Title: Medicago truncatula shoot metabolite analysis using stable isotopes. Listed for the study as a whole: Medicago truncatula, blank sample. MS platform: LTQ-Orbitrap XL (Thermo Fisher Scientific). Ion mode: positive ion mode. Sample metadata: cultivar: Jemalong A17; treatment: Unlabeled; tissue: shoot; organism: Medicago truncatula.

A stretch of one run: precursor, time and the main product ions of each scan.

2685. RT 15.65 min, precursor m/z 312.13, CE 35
strong (>30%): 276.93
medium (5-30%): 231.07 248.93 266.20
weak (<5%): 105.02 127.06 259.24 294.25

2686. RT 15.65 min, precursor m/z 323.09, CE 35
strong (>30%): 305.09
medium (5-30%): 261.18
weak (<5%): 146.15 287.15

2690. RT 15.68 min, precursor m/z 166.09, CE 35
strong (>30%): 120.03
weak (<5%): 149.10

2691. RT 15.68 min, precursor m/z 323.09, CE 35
strong (>30%): 305.09
medium (5-30%): 261.11
weak (<5%): 146.05 287.15

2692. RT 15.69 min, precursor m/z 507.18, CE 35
strong (>30%): 345.24
medium (5-30%): 327.25

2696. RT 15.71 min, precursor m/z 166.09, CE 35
strong (>30%): 120.07
weak (<5%): 149.10

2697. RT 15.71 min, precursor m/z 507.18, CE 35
strong (>30%): 345.16
medium (5-30%): 327.26

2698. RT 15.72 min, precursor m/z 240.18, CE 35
strong (>30%): 195.10

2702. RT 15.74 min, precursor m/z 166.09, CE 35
strong (>30%): 120.06
weak (<5%): 149.07

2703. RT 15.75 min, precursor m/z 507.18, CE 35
strong (>30%): 345.20
medium (5-30%): 327.23

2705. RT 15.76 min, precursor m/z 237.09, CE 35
strong (>30%): 219.97
medium (5-30%): 191.10 192.07 202.14
weak (<5%): 164.20 174.12 195.99

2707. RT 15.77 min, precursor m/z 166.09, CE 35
strong (>30%): 120.09
medium (5-30%): 121.08 125.95
weak (<5%): 149.01

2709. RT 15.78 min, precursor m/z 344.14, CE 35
strong (>30%): 129.02 147.06 240.83 242.96 261.10 291.00 308.96 326.11
medium (5-30%): 116.15 162.97 175.03 193.03 197.06 210.82 215.09 225.15 229.26 230.35 231.24 259.30 260.50 280.63 281.36 282.18 284.21 298.14 299.19 300.19 302.43 303.60 308.20 312.09 316.14 325.39 327.14 335.26

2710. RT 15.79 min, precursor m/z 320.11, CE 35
strong (>30%): 217.10
medium (5-30%): 102.06 120.00 156.09 173.06 200.17 233.16 235.11 276.19
weak (<5%): 174.19 205.19 274.02 301.16 302.24

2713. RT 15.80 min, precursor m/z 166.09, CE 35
strong (>30%): 120.07
medium (5-30%): 121.12 125.94 149.03

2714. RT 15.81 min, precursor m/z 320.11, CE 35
strong (>30%): 217.09
medium (5-30%): 102.10 120.12 156.14 173.07 233.23 235.09 276.30 302.23
weak (<5%): 144.06 174.20 200.16

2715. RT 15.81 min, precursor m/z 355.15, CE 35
strong (>30%): 182.04 337.01
medium (5-30%): 164.07
weak (<5%): 302.37 319.12 320.16 338.07

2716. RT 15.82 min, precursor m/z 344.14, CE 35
strong (>30%): 147.12 240.76 242.93 261.14 290.99 308.87 326.11
medium (5-30%): 116.23 129.08 163.05 174.97 179.17 180.36 181.21 196.89 210.94 215.07 222.91 225.09 229.17 231.19 254.26 259.13 260.48 281.22 282.16 298.07 299.26 300.32 302.48 308.25 312.22 325.29 327.19 334.57 335.27

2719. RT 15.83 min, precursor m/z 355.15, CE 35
strong (>30%): 182.04 337.06
weak (<5%): 164.17 319.25 338.06

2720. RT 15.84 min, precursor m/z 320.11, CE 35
strong (>30%): 217.11
medium (5-30%): 120.04 156.07 173.09 199.93 233.13 235.18 276.26 302.24
weak (<5%): 102.07 174.19 182.17 274.07 283.24 284.24 301.15

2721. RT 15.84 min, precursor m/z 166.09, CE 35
strong (>30%): 120.03
weak (<5%): 149.12

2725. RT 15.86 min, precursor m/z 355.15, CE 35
strong (>30%): 182.09 337.10
weak (<5%): 164.13 319.29 338.14

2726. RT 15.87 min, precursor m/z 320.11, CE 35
strong (>30%): 217.10
medium (5-30%): 102.03 120.16 156.16 173.16 235.17 276.19 283.19 284.31 301.31 302.20
weak (<5%): 144.14 174.19 182.09 200.18 233.26 274.07 277.19

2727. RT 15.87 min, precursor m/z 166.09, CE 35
strong (>30%): 120.06
medium (5-30%): 149.10

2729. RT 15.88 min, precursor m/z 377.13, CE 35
strong (>30%): 317.17 359.18
medium (5-30%): 176.01 204.07 206.15 207.09 311.16 360.19
weak (<5%): 333.14 341.18

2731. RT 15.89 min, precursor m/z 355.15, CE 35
strong (>30%): 182.09 337.09
weak (<5%): 164.08 319.17 338.09

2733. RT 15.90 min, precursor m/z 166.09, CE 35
strong (>30%): 120.07
weak (<5%): 149.07

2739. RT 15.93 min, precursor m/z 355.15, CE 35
strong (>30%): 182.06 337.09
weak (<5%): 164.11 319.15

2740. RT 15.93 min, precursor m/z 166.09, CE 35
strong (>30%): 120.07
weak (<5%): 149.06

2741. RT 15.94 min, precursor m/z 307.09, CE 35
strong (>30%): 289.10
medium (5-30%): 245.21 261.13

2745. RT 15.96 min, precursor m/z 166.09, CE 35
strong (>30%): 120.04
medium (5-30%): 149.12

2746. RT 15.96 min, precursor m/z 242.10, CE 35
strong (>30%): 112.05 153.07 224.14
medium (5-30%): 196.13
weak (<5%): 83.01 171.18 194.13

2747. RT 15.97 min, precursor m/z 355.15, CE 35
strong (>30%): 182.05 337.04
weak (<5%): 164.05 319.06

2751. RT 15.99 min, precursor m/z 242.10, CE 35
strong (>30%): 111.93 153.10 224.13
medium (5-30%): 196.16
weak (<5%): 82.97 171.10

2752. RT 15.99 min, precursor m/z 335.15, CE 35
strong (>30%): 156.08
medium (5-30%): 138.12 317.58
weak (<5%): 316.67

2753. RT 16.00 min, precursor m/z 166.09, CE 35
strong (>30%): 120.09
weak (<5%): 149.01

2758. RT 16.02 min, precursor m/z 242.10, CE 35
strong (>30%): 112.00 153.06 224.12
medium (5-30%): 196.23
weak (<5%): 171.14 194.16

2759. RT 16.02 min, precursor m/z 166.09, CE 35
strong (>30%): 120.08
medium (5-30%): 149.13

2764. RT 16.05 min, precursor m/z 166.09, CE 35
strong (>30%): 120.07
weak (<5%): 148.98

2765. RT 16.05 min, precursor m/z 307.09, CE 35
strong (>30%): 289.09
medium (5-30%): 245.22 261.14
